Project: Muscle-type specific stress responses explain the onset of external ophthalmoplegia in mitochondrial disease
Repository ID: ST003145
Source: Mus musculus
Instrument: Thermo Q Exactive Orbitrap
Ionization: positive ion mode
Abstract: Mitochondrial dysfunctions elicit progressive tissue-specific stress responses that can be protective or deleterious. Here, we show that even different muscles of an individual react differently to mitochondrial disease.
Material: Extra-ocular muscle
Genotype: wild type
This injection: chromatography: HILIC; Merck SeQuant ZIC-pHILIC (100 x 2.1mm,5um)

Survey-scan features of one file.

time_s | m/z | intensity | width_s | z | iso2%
693 | 106.050 | 1.6e7 | 10 | 1 | -
693 | 489.114 | 1.1e7 | 12 | 1 | 4
693 | 59.061 | 3.6e6 | 15 | - | -
694 | 350.015 | 5.8e6 | 12 | 1 | 4
694 | 173.021 | 2.9e6 | 12 | - | -
694 | 159.076 | 2.5e6 | 3 | - | -
695 | 76.039 | 1.3e7 | 5 | 1 | -
696 | 74.096 | 9.1e6 | 12 | - | -
696 | 293.098 | 4.1e6 | 9 | 1 | -
696 | 83.060 | 2.6e6 | 33 | 1 | -
697 | 106.086 | 2.8e7 | 16 | 1 | -
697 | 349.017 | 2.4e6 | 12 | - | -
697 | 309.129 | 2.2e6 | 37 | 1 | -
698 | 608.088 | 2.2e6 | 13 | 1 | 6
699 | 212.043 | 5.8e6 | 10 | 1 | -
699 | 325.043 | 3.6e6 | 12 | 1 | 3
699 | 218.114 | 2.5e6 | 10 | 1 | -
701 | 76.039 | 1.7e7 | 9 | - | -
703 | 176.103 | 7.3e7 | 12 | 1 | 1
703 | 212.095 | 2.6e7 | 56 | 1 | -
703 | 156.077 | 8.7e6 | 13 | - | -
704 | 159.076 | 2.5e7 | 12 | 1 | -
708 | 137.046 | 6.7e6 | 5 | - | -
708 | 59.061 | 2.9e6 | 16 | - | -
709 | 156.077 | 9.7e6 | 9 | - | -
709 | 241.129 | 4.3e6 | 13 | 1 | -
709 | 168.044 | 2.6e6 | 12 | 1 | 5
710 | 74.096 | 7.7e6 | 7 | - | -
711 | 118.061 | 1.2e7 | 12 | 1 | -
712 | 137.046 | 3.3e7 | 6 | - | -
712 | 74.096 | 8.5e6 | 5 | - | -
713 | 360.150 | 1.1e7 | 22 | 1 | 3
717 | 137.046 | 4.4e7 | 9 | 1 | -
718 | 349.054 | 1.2e8 | 13 | 1 | 2
718 | 697.101 | 9.2e6 | 11 | 1 | 7
723 | 156.077 | 8.4e6 | 11 | - | -
723 | 74.096 | 7.3e6 | 12 | - | -
725 | 342.139 | 2.3e7 | 14 | 1 | 3
726 | 142.026 | 4.3e6 | 14 | 1 | -
730 | 156.077 | 1.1e7 | 9 | 1 | -
730 | 335.074 | 2.4e6 | 11 | 1 | -
735 | 74.096 | 8.0e6 | 8 | - | -
737 | 74.096 | 7.5e6 | 5 | - | -
737 | 310.113 | 3.1e6 | 11 | 1 | 3
738 | 522.203 | 4.0e6 | 20 | 1 | -
744 | 74.096 | 9.9e6 | 7 | - | -
745 | 132.077 | 1.2e7 | 5 | 1 | -
749 | 156.077 | 4.5e6 | 9 | - | -
757 | 156.077 | 5.6e6 | 7 | - | -
759 | 364.065 | 6.1e6 | 12 | 1 | 2
761 | 277.103 | 2.3e6 | 9 | 1 | -
763 | 262.047 | 7.4e6 | 9 | 1 | 1
763 | 216.042 | 2.9e6 | 12 | 1 | -
764 | 305.098 | 2.2e7 | 11 | 1 | 2
764 | 156.077 | 7.0e6 | 8 | - | -
764 | 327.080 | 5.5e6 | 11 | 1 | 2
764 | 148.060 | 4.1e6 | 9 | 1 | -
764 | 278.063 | 2.4e6 | 12 | 1 | 8
765 | 74.096 | 1.0e7 | 12 | - | -
765 | 350.155 | 8.3e6 | 9 | 1 | 2
769 | 613.159 | 4.9e6 | 12 | 1 | 9
771 | 74.096 | 9.1e6 | 13 | - | -
774 | 118.086 | 1.7e7 | 43 | - | -
774 | 114.066 | 3.1e6 | 38 | - | -
774 | 104.071 | 2.7e6 | 18 | - | -
774 | 83.060 | 2.3e6 | 76 | - | -
775 | 337.172 | 8.3e6 | 14 | 1 | 2
777 | 156.077 | 1.2e7 | 13 | 1 | -
787 | 74.096 | 1.1e7 | 15 | - | -
791 | 118.086 | 1.3e7 | 10 | - | -
791 | 114.066 | 2.4e6 | 6 | - | -
795 | 156.077 | 6.1e6 | 10 | - | -
797 | 118.086 | 1.4e7 | 10 | - | -
797 | 74.096 | 1.1e7 | 17 | - | -
797 | 114.066 | 2.6e6 | 18 | - | -
799 | 132.077 | 4.9e6 | 4 | 1 | -
808 | 118.086 | 1.3e7 | 21 | - | -
811 | 74.096 | 1.2e7 | 14 | - | -
811 | 132.077 | 7.9e6 | 5 | 1 | -
811 | 156.077 | 5.0e6 | 35 | - | -
814 | 114.066 | 2.7e6 | 8 | - | -
827 | 118.086 | 1.2e7 | 14 | - | -
827 | 74.096 | 1.1e7 | 11 | - | -
831 | 126.103 | 2.5e6 | 23 | 1 | -
841 | 74.096 | 1.5e7 | 13 | - | -
843 | 104.107 | 4.4e6 | 6 | 1 | -
850 | 74.096 | 1.9e7 | 13 | - | -
851 | 104.107 | 2.6e7 | 4 | - | -
855 | 118.086 | 1.5e7 | 18 | - | -
856 | 114.066 | 3.1e6 | 20 | - | -
857 | 74.096 | 1.7e7 | 6 | 1 | -
859 | 74.096 | 1.8e7 | 8 | 1 | -
869 | 104.107 | 1.5e8 | 8 | 1 | -
869 | 118.086 | 1.6e7 | 24 | 1 | -
869 | 114.066 | 3.7e6 | 24 | - | -
871 | 203.150 | 8.8e6 | 15 | 1 | 1
871 | 224.128 | 3.0e6 | 404 | - | -
875 | 104.107 | 1.3e8 | 9 | - | -
882 | 118.086 | 1.6e7 | 24 | - | -
882 | 74.096 | 1.5e7 | 15 | - | -
884 | 104.107 | 5.4e7 | 11 | - | -
885 | 114.066 | 3.0e6 | 22 | - | -
889 | 105.110 | 2.5e6 | 21 | - | -
893 | 104.107 | 4.4e7 | 13 | - | -
895 | 74.096 | 1.2e7 | 9 | - | -
897 | 189.160 | 2.7e6 | 15 | 1 | -
898 | 62.060 | 2.4e6 | 5 | - | -
902 | 133.097 | 3.6e6 | 7 | - | -
904 | 62.060 | 5.3e6 | 6 | - | -
905 | 104.107 | 3.0e7 | 4 | 1 | -
906 | 133.097 | 3.9e6 | 12 | 1 | -
909 | 104.107 | 2.4e7 | 9 | 1 | -
914 | 62.060 | 8.6e6 | 8 | - | -
917 | 104.107 | 1.4e7 | 5 | - | -
921 | 62.060 | 8.3e6 | 15 | - | -
923 | 74.096 | 1.2e7 | 7 | - | -
925 | 118.086 | 1.4e7 | 26 | - | -
925 | 74.096 | 1.2e7 | 32 | - | -
925 | 114.066 | 2.9e6 | 13 | - | -
931 | 74.096 | 1.1e7 | 11 | 1 | -
936 | 104.107 | 6.5e6 | 15 | - | -
938 | 114.066 | 2.3e6 | 13 | - | -
952 | 118.086 | 1.3e7 | 29 | - | -
952 | 188.139 | 9.7e6 | 15 | 1 | -
977 | 74.096 | 1.1e7 | 6 | - | -
978 | 118.086 | 1.4e7 | 24 | - | -
978 | 148.116 | 2.7e6 | 15 | 1 | -
980 | 147.113 | 4.0e7 | 11 | 1 | 1
980 | 112.087 | 3.2e6 | 8 | - | -
981 | 212.095 | 2.0e7 | 34 | 1 | -
981 | 246.181 | 1.1e7 | 17 | - | -
981 | 130.086 | 1.0e7 | 15 | 1 | -
981 | 191.103 | 3.6e6 | 15 | 1 | -
981 | 114.066 | 2.3e6 | 38 | - | -
982 | 74.097 | 1.0e7 | 6 | - | -
985 | 112.087 | 3.6e6 | 5 | - | -
993 | 114.066 | 2.7e6 | 7 | - | -
994 | 118.086 | 1.5e7 | 11 | - | -
1000 | 74.096 | 1.0e7 | 6 | 1 | -
1001 | 118.086 | 1.3e7 | 7 | - | -
1005 | 112.087 | 8.4e6 | 20 | - | -
1011 | 114.066 | 2.2e6 | 8 | - | -
1023 | 175.119 | 8.5e7 | 21 | 1 | -
1023 | 219.109 | 3.2e6 | 19 | - | -
1029 | 118.086 | 1.6e7 | 100 | - | -
1029 | 112.087 | 1.1e7 | 26 | - | -
1032 | 74.096 | 1.3e7 | 14 | - | -
1033 | 114.066 | 2.5e6 | 30 | - | -
1039 | 112.087 | 9.1e6 | 51 | - | -
1046 | 74.096 | 1.1e7 | 6 | - | -
1056 | 74.096 | 1.1e7 | 11 | - | -
1062 | 74.096 | 1.1e7 | 4 | - | -
1064 | 74.096 | 1.1e7 | 5 | 1 | -
1065 | 114.066 | 2.5e6 | 10 | - | -
1071 | 74.096 | 1.3e7 | 9 | - | -
1083 | 74.096 | 1.1e7 | 13 | - | -
1091 | 137.071 | 4.8e6 | 40 | 1 | -
1101 | 74.096 | 1.2e7 | 19 | - | -
1106 | 74.096 | 1.1e7 | 17 | - | -
1114 | 74.096 | 8.6e6 | 5 | - | -
1122 | 118.086 | 1.2e7 | 18 | - | -
1126 | 74.096 | 1.0e7 | 6 | - | -
1134 | 74.096 | 8.7e6 | 6 | - | -
1141 | 118.086 | 1.2e7 | 19 | - | -
1146 | 74.096 | 1.1e7 | 12 | - | -
1152 | 118.086 | 1.3e7 | 23 | - | -
1155 | 194.085 | 2.4e6 | 390 | - | -
1156 | 74.096 | 1.2e7 | 11 | - | -
1165 | 74.096 | 1.2e7 | 11 | - | -
1170 | 118.086 | 1.2e7 | 11 | - | -
1175 | 74.096 | 1.1e7 | 25 | - | -
1185 | 118.086 | 1.3e7 | 37 | - | -
1201 | 74.096 | 8.8e6 | 7 | - | -
1215 | 74.096 | 1.1e7 | 20 | - | -
1221 | 118.086 | 1.1e7 | 8 | - | -
1228 | 114.066 | 2.3e6 | 8 | - | -
1246 | 74.096 | 1.0e7 | 14 | - | -
1256 | 74.096 | 9.9e6 | 14 | - | -
1272 | 74.096 | 1.2e7 | 10 | - | -
1276 | 74.096 | 1.0e7 | 21 | - | -
1277 | 327.008 | 2.5e6 | 23 | 1 | 99
1292 | 114.066 | 2.2e6 | 28 | - | -
1295 | 74.096 | 6.0e6 | 6 | - | -
1312 | 74.097 | 4.7e6 | 11 | - | -
1314 | 74.096 | 4.9e6 | 11 | - | -
1328 | 83.060 | 2.5e6 | 11 | - | -
1337 | 83.060 | 2.4e6 | 13 | - | -
1338 | 74.096 | 4.9e6 | 11 | - | -
1343 | 74.096 | 4.1e6 | 7 | - | -
1348 | 83.060 | 2.5e6 | 10 | - | -
1358 | 74.096 | 4.6e6 | 11 | - | -
1359 | 83.060 | 2.6e6 | 11 | - | -
1362 | 74.096 | 4.4e6 | 12 | - | -
1366 | 83.060 | 2.4e6 | 12 | - | -
1376 | 74.096 | 4.4e6 | 19 | - | -
1376 | 118.086 | 2.8e6 | 8 | - | -
1376 | 83.060 | 2.7e6 | 32 | - | -
1378 | 160.076 | 2.4e6 | 8 | - | -
1384 | 118.086 | 2.5e6 | 7 | - | -
1391 | 74.096 | 4.4e6 | 8 | - | -
1398 | 74.096 | 4.3e6 | 18 | - | -
1414 | 118.086 | 2.5e6 | 23 | - | -
1415 | 74.096 | 4.2e6 | 23 | - | -
1430 | 118.086 | 2.5e6 | 12 | - | -
